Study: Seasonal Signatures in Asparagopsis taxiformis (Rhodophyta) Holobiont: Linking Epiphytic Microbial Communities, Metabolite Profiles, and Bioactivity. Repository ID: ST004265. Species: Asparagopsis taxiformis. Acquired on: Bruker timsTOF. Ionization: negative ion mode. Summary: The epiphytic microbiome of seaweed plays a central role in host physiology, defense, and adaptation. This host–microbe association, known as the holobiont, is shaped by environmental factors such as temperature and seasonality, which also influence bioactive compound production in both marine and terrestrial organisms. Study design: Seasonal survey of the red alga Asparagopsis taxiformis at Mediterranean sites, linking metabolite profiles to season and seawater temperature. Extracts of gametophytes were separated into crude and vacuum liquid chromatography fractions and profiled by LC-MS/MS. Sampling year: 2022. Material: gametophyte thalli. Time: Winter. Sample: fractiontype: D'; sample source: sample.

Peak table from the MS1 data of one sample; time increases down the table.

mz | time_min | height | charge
703.2986 | 11.41 | 2.1e3 | -
332.2967 | 11.41 | 1.4e3 | -
305.0032 | 11.43 | 1.4e3 | -
445.3687 | 11.47 | 4.9e3 | 1
505.3900 | 11.47 | 4.6e3 | -
491.3739 | 11.47 | 3.6e3 | -
437.3203 | 11.49 | 1.6e3 | -
720.2946 | 11.54 | 2.0e3 | -
328.2863 | 11.54 | 1.3e3 | -
314.8941 | 11.58 | 1.9e3 | -
234.9210 | 11.58 | 1.7e3 | -
731.4053 | 11.58 | 1.4e3 | -
922.4705 | 11.60 | 1.7e3 | -
921.4753 | 11.60 | 1.5e3 | -
884.4943 | 11.62 | 1.7e3 | -
156.9435 | 11.62 | 1.7e3 | -
154.9474 | 11.64 | 4.3e3 | -
174.9541 | 11.64 | 2.1e3 | -
176.9496 | 11.66 | 4.0e3 | -
374.8606 | 11.66 | 2.4e3 | -
118.9245 | 11.66 | 1.9e3 | -
382.8411 | 11.66 | 1.6e3 | -
237.9160 | 11.68 | 5.9e3 | -
318.8857 | 11.68 | 5.2e3 | -
320.8815 | 11.68 | 2.1e3 | -
380.8472 | 11.68 | 1.6e3 | -
240.9082 | 11.69 | 4.6e3 | -
239.9121 | 11.69 | 2.7e3 | -
100.9681 | 11.69 | 2.6e3 | -
336.8511 | 11.69 | 2.1e3 | -
300.8751 | 11.69 | 1.9e3 | -
136.8919 | 11.69 | 1.8e3 | -
256.9227 | 11.69 | 1.4e3 | -
334.8535 | 11.69 | 1.2e3 | -
134.8947 | 11.71 | 5.3e3 | -
178.9452 | 11.71 | 5.2e3 | -
376.8568 | 11.71 | 4.2e3 | 1
298.8790 | 11.71 | 2.6e3 | -
316.8900 | 11.71 | 2.3e3 | -
290.9042 | 11.71 | 1.6e3 | -
384.8359 | 11.71 | 1.6e3 | -
180.9411 | 11.73 | 3.7e3 | -
158.9388 | 11.73 | 1.9e3 | -
525.2115 | 11.73 | 1.5e3 | -
200.8912 | 11.73 | 1.3e3 | -
276.8751 | 11.78 | 3.1e3 | -
116.9623 | 11.78 | 1.2e3 | -
138.8754 | 11.80 | 2.1e3 | -
136.8777 | 11.80 | 1.8e3 | -
198.8946 | 11.80 | 1.6e3 | -
119.9473 | 11.81 | 2.4e3 | -
304.8585 | 11.81 | 1.2e3 | -
134.9732 | 11.83 | 2.2e3 | -
410.8231 | 11.83 | 1.4e3 | -
156.9552 | 11.85 | 1.7e3 | -
180.9266 | 11.87 | 2.4e3 | -
288.8886 | 11.87 | 1.9e3 | -
286.8912 | 11.89 | 4.1e3 | -
248.8957 | 11.89 | 1.9e3 | -
498.8203 | 11.89 | 1.8e3 | -
246.8985 | 11.90 | 4.9e3 | -
116.9725 | 11.90 | 2.0e3 | -
118.9518 | 11.92 | 5.9e3 | -
352.8628 | 11.92 | 5.9e3 | -
392.8565 | 11.92 | 3.9e3 | -
458.8279 | 11.92 | 2.4e3 | -
120.9489 | 11.94 | 2.3e3 | -
354.8595 | 11.96 | 2.1e3 | -
145.9711 | 11.96 | 1.6e3 | -
328.8888 | 12.01 | 1.5e3 | -
734.7364 | 12.03 | 1.7e3 | -
474.8487 | 12.03 | 1.7e3 | -
758.7526 | 12.05 | 1.4e3 | -
164.8988 | 12.07 | 1.6e3 | -
416.8424 | 12.09 | 5.6e3 | -
522.8069 | 12.09 | 2.9e3 | -
362.8913 | 12.09 | 2.1e3 | -
646.7878 | 12.09 | 2.1e3 | -
824.7257 | 12.11 | 6.9e3 | -
310.8782 | 12.11 | 4.1e3 | -
375.8708 | 12.11 | 4.0e3 | -
434.8546 | 12.11 | 3.9e3 | -
114.9346 | 12.11 | 3.2e3 | -
416.8997 | 12.11 | 3.2e3 | -
118.9270 | 12.11 | 1.8e3 | -
216.9346 | 12.11 | 1.7e3 | -
852.7169 | 12.11 | 1.5e3 | -
162.8940 | 12.11 | 1.3e3 | -
640.7824 | 12.13 | 3.6e3 | -
693.7648 | 12.13 | 2.1e3 | 1
679.7737 | 12.13 | 2.0e3 | -
160.9496 | 12.13 | 1.7e3 | -
328.8950 | 12.13 | 1.6e3 | -
602.7946 | 12.13 | 1.1e3 | -
141.0170 | 12.15 | 4.6e3 | -
628.7718 | 12.15 | 2.7e3 | -
587.8000 | 12.15 | 2.5e3 | -
626.7928 | 12.15 | 2.5e3 | -
166.9575 | 12.15 | 2.2e3 | -
414.8656 | 12.15 | 2.2e3 | -
771.7447 | 12.15 | 2.1e3 | -
322.8978 | 12.15 | 2.1e3 | -
162.9014 | 12.15 | 1.5e3 | -
468.8545 | 12.15 | 1.4e3 | -
546.8257 | 12.17 | 5.5e3 | -
685.7770 | 12.17 | 3.2e3 | -
361.8834 | 12.17 | 2.2e3 | -
534.8183 | 12.17 | 1.8e3 | -
573.8115 | 12.17 | 1.8e3 | -
662.7696 | 12.17 | 1.7e3 | -
690.7610 | 12.17 | 1.6e3 | -
682.7725 | 12.17 | 1.5e3 | -
596.7867 | 12.17 | 1.5e3 | -
178.9632 | 12.17 | 1.4e3 | -
256.9278 | 12.17 | 1.2e3 | -
946.6645 | 12.17 | 1.1e3 | -
117.9288 | 12.18 | 5.6e3 | -
718.7621 | 12.18 | 5.3e3 | -
579.8128 | 12.18 | 5.2e3 | 1
632.7947 | 12.18 | 4.4e3 | -
620.7860 | 12.18 | 3.3e3 | -
726.7495 | 12.18 | 2.1e3 | -
732.7546 | 12.18 | 2.0e3 | -
641.7792 | 12.18 | 2.0e3 | -
567.8033 | 12.18 | 1.9e3 | -
779.7325 | 12.18 | 1.8e3 | -
593.8078 | 12.18 | 1.7e3 | -
520.8287 | 12.18 | 1.6e3 | -
791.7409 | 12.18 | 1.5e3 | -
310.9355 | 12.20 | 2.9e3 | -
381.8755 | 12.20 | 2.4e3 | -
840.6997 | 12.20 | 2.3e3 | -
184.9683 | 12.20 | 1.9e3 | -
652.7898 | 12.20 | 1.8e3 | -
668.7694 | 12.20 | 1.5e3 | -
654.7864 | 12.20 | 1.4e3 | -
555.8104 | 12.20 | 1.4e3 | -
634.7790 | 12.20 | 1.1e3 | -
314.9012 | 12.20 | 1.1e3 | -
408.8563 | 12.22 | 4.5e3 | -
140.9783 | 12.22 | 3.8e3 | -
355.8740 | 12.22 | 3.3e3 | -
738.7582 | 12.22 | 2.2e3 | -
673.7677 | 12.22 | 2.1e3 | -
559.8167 | 12.23 | 4.3e3 | -
456.8351 | 12.23 | 4.0e3 | -
401.8710 | 12.23 | 3.2e3 | -
540.8219 | 12.23 | 2.9e3 | -
930.6904 | 12.23 | 2.7e3 | -
526.8302 | 12.23 | 1.6e3 | -
331.8951 | 12.23 | 1.5e3 | -
368.3848 | 12.23 | 1.4e3 | -
350.8707 | 12.25 | 5.0e3 | -
384.8769 | 12.25 | 4.2e3 | -
376.9072 | 12.25 | 4.0e3 | -
417.8612 | 12.25 | 4.0e3 | -
665.7805 | 12.25 | 4.0e3 | -
373.8860 | 12.25 | 2.1e3 | -
746.7475 | 12.25 | 1.8e3 | -
562.8003 | 12.27 | 2.3e3 | -
588.7946 | 12.27 | 1.5e3 | -
637.7781 | 12.27 | 1.3e3 | -
270.9430 | 12.29 | 2.6e3 | -
482.8717 | 12.29 | 2.0e3 | -
425.8493 | 12.29 | 1.7e3 | -
576.8061 | 12.29 | 1.6e3 | -
402.8693 | 12.29 | 1.5e3 | -
162.9603 | 12.30 | 4.2e3 | -
670.7579 | 12.30 | 1.8e3 | -
244.8752 | 12.30 | 1.8e3 | -
609.7905 | 12.30 | 1.5e3 | -
629.7893 | 12.30 | 1.4e3 | -
584.7930 | 12.30 | 1.2e3 | -
195.9061 | 12.32 | 2.4e3 | -
246.9428 | 12.32 | 2.3e3 | -
176.8956 | 12.32 | 1.8e3 | -
450.8351 | 12.32 | 1.7e3 | -
470.8396 | 12.34 | 1.7e3 | -
291.8959 | 12.34 | 1.2e3 | -
450.8386 | 12.35 | 1.6e3 | -
449.8443 | 12.35 | 1.6e3 | -
523.8226 | 12.35 | 1.3e3 | -
385.8707 | 12.35 | 1.3e3 | -
396.8618 | 12.37 | 1.9e3 | -
556.8008 | 12.37 | 1.7e3 | -
555.8099 | 12.37 | 1.3e3 | -
351.8917 | 12.39 | 1.8e3 | -
476.8371 | 12.41 | 1.6e3 | -
564.7927 | 12.42 | 1.9e3 | -
348.8892 | 12.42 | 1.6e3 | -
397.8604 | 12.42 | 1.5e3 | -
204.9709 | 12.44 | 1.9e3 | -
446.8395 | 12.46 | 1.5e3 | -
393.8593 | 12.46 | 1.4e3 | -
364.8766 | 12.47 | 2.2e3 | -
304.9012 | 12.47 | 1.6e3 | -
436.8429 | 12.49 | 2.5e3 | -
272.8837 | 12.49 | 2.4e3 | -
500.8155 | 12.49 | 1.8e3 | -
452.8173 | 12.49 | 1.3e3 | -
196.9038 | 12.51 | 1.2e3 | -
492.8112 | 12.54 | 1.0e3 | -
154.9473 | 12.56 | 1.9e3 | -
344.8780 | 12.56 | 1.6e3 | -
291.8960 | 12.58 | 1.5e3 | -
372.8648 | 12.58 | 1.3e3 | -
370.8731 | 12.59 | 2.9e3 | -
264.9087 | 12.61 | 3.2e3 | -
224.9161 | 12.61 | 2.4e3 | -
425.8471 | 12.63 | 1.2e3 | -
330.8801 | 12.65 | 2.0e3 | -
172.9580 | 12.75 | 1.6e3 | -
500.8145 | 12.87 | 1.5e3 | -
158.9440 | 12.90 | 1.4e3 | -
142.9964 | 12.97 | 1.8e3 | -
260.8927 | 12.99 | 1.7e3 | -
176.9360 | 13.02 | 1.5e3 | -
364.8727 | 13.02 | 1.4e3 | -
310.9353 | 13.13 | 1.1e3 | -
201.0256 | 13.16 | 1.2e3 | -
217.0034 | 13.21 | 3.8e3 | -
262.9074 | 13.30 | 1.6e3 | -
452.8121 | 13.43 | 1.4e3 | -
288.8876 | 13.50 | 3.4e3 | -
364.8743 | 13.50 | 2.2e3 | -
308.8851 | 13.52 | 1.5e3 | -
264.9259 | 13.52 | 1.3e3 | -
156.9433 | 13.54 | 2.0e3 | -
306.8979 | 13.54 | 1.7e3 | -
436.8428 | 13.54 | 1.5e3 | -
470.8377 | 13.54 | 1.1e3 | -
394.8517 | 13.55 | 4.8e3 | -
500.8157 | 13.55 | 2.5e3 | -
414.8502 | 13.55 | 1.2e3 | -
528.8034 | 13.55 | 1.1e3 | -
291.8963 | 13.57 | 2.3e3 | -
344.8784 | 13.57 | 2.1e3 | -
246.9298 | 13.57 | 1.3e3 | -
372.8632 | 13.57 | 1.2e3 | -
417.8577 | 13.59 | 1.7e3 | -
344.8538 | 13.59 | 1.1e3 | -
397.8601 | 13.61 | 1.7e3 | -
367.8836 | 13.61 | 1.7e3 | -
450.8406 | 13.61 | 1.6e3 | -
440.8611 | 13.62 | 4.7e3 | -
311.8932 | 13.62 | 1.6e3 | -
450.8210 | 13.62 | 1.2e3 | -
456.8350 | 13.64 | 2.2e3 | -
458.8280 | 13.64 | 1.3e3 | -
262.9079 | 13.66 | 1.4e3 | -
328.8805 | 13.68 | 4.8e3 | -
144.9651 | 13.68 | 4.1e3 | -
299.0448 | 13.68 | 2.6e3 | -
310.9356 | 13.68 | 2.0e3 | -
376.9072 | 13.68 | 1.8e3 | -
347.8868 | 13.68 | 1.8e3 | -
612.7972 | 13.68 | 1.7e3 | -
221.0676 | 13.70 | 5.0e3 | -
407.0166 | 13.70 | 2.2e3 | -
261.0601 | 13.71 | 7.0e3 | -
301.0524 | 13.71 | 4.2e3 | -
270.9428 | 13.71 | 2.0e3 | -
341.0447 | 13.71 | 1.9e3 | -
512.9816 | 13.71 | 1.8e3 | -
246.9428 | 13.71 | 1.6e3 | -
343.0634 | 13.71 | 1.6e3 | -
321.0816 | 13.71 | 1.6e3 | -
182.9888 | 13.74 | 3.8e3 | -
220.1473 | 13.76 | 7.4e3 | -
315.1582 | 13.76 | 4.6e3 | -
355.1508 | 13.76 | 2.5e3 | -
184.9683 | 13.76 | 1.4e3 | -
166.9576 | 13.80 | 2.3e3 | -
116.9506 | 13.80 | 1.2e3 | -
506.8327 | 13.81 | 2.8e3 | -
458.8278 | 13.81 | 1.4e3 | -
204.9136 | 13.83 | 4.5e3 | -
222.9153 | 13.85 | 5.7e3 | -
350.8709 | 13.85 | 3.7e3 | -
157.1231 | 13.85 | 1.5e3 | -
416.8423 | 13.87 | 3.2e3 | -
392.8553 | 13.87 | 1.7e3 | -
410.8253 | 13.87 | 1.1e3 | -
140.9783 | 13.88 | 4.1e3 | -
209.1550 | 13.90 | 2.4e3 | -
277.1846 | 13.92 | 7.0e3 | -
221.1549 | 13.94 | 8.5e3 | -
292.1921 | 13.94 | 5.6e3 | -
265.1482 | 13.94 | 3.3e3 | -
244.9061 | 13.95 | 3.2e3 | -
244.8752 | 13.95 | 2.0e3 | -
291.2004 | 13.97 | 5.8e3 | -
182.8251 | 13.97 | 2.1e3 | -
206.1558 | 13.99 | 3.9e3 | -
171.1393 | 13.99 | 2.4e3 | -
178.9028 | 13.99 | 1.5e3 | -
180.8272 | 13.99 | 1.4e3 | -
311.1688 | 14.01 | 3.5e3 | -
118.9518 | 14.01 | 1.7e3 | -
305.2159 | 14.02 | 3.9e3 | -
180.9266 | 14.04 | 2.0e3 | -
138.9106 | 14.04 | 1.8e3 | -
325.1840 | 14.08 | 3.3e3 | -
116.9724 | 14.08 | 1.2e3 | -
339.1995 | 14.14 | 2.6e3 | -
274.1818 | 14.16 | 2.1e3 | -
178.9024 | 14.18 | 1.2e3 | -
473.2833 | 14.21 | 3.5e3 | -
489.2683 | 14.25 | 1.3e3 | -
216.8333 | 14.26 | 1.7e3 | -
138.8754 | 14.26 | 1.6e3 | -
367.1645 | 14.26 | 1.4e3 | -
443.1415 | 14.28 | 1.8e3 | -
351.3273 | 14.30 | 1.6e3 | -
199.1707 | 14.32 | 3.6e3 | -
429.2477 | 14.32 | 3.5e3 | -
343.2678 | 14.32 | 1.6e3 | -
170.8452 | 14.37 | 1.3e3 | -
112.9857 | 14.38 | 5.6e3 | -
718.3153 | 14.38 | 3.7e3 | -
449.2946 | 14.38 | 1.7e3 | -
221.0672 | 14.38 | 1.6e3 | -
533.3521 | 14.40 | 2.9e3 | 1
511.3600 | 14.40 | 2.6e3 | -
172.8431 | 14.40 | 2.5e3 | -
469.2390 | 14.40 | 1.9e3 | -
419.1517 | 14.40 | 1.7e3 | -
445.2397 | 14.42 | 3.5e3 | 1
409.2655 | 14.42 | 2.8e3 | -
519.3911 | 14.42 | 2.2e3 | -
465.2243 | 14.42 | 1.7e3 | -
475.3857 | 14.42 | 1.3e3 | -
443.2425 | 14.44 | 8.0e3 | -
533.4068 | 14.44 | 4.8e3 | 1
330.2912 | 14.44 | 4.6e3 | -
225.1864 | 14.44 | 2.8e3 | -
467.2313 | 14.44 | 2.2e3 | -
468.2891 | 14.44 | 2.0e3 | -
509.3620 | 14.45 | 6.0e3 | -
474.3881 | 14.45 | 3.9e3 | -
375.2939 | 14.45 | 2.6e3 | -
453.2710 | 14.45 | 2.6e3 | -
240.0790 | 14.45 | 1.6e3 | -
487.1942 | 14.45 | 1.5e3 | -
327.1799 | 14.45 | 1.4e3 | -
678.5525 | 14.45 | 1.3e3 | -
641.5734 | 14.47 | 2.1e3 | -
156.9551 | 14.47 | 1.7e3 | -
617.4825 | 14.47 | 1.3e3 | -
467.2869 | 14.49 | 5.1e3 | -
172.9581 | 14.49 | 2.5e3 | -
134.8947 | 14.49 | 1.8e3 | -
325.3115 | 14.50 | 4.8e3 | -
444.2446 | 14.50 | 3.0e3 | -
510.3647 | 14.50 | 2.4e3 | -
312.2916 | 14.50 | 2.0e3 | -
701.5940 | 14.50 | 1.8e3 | -
213.1862 | 14.50 | 1.8e3 | -
679.5482 | 14.50 | 1.4e3 | -
719.3177 | 14.52 | 1.5e3 | -
174.8410 | 14.52 | 1.4e3 | -
677.5501 | 14.54 | 2.3e3 | -
700.3246 | 14.54 | 1.8e3 | -
489.1910 | 14.54 | 1.4e3 | -
154.9474 | 14.59 | 2.8e3 | -
119.9470 | 14.59 | 1.7e3 | -
690.2843 | 14.61 | 2.3e3 | -
116.9623 | 14.61 | 1.7e3 | -
239.2020 | 14.64 | 3.6e3 | -
136.8775 | 14.64 | 1.3e3 | -
261.0601 | 14.66 | 1.6e3 | -
248.8955 | 14.84 | 1.2e3 | -
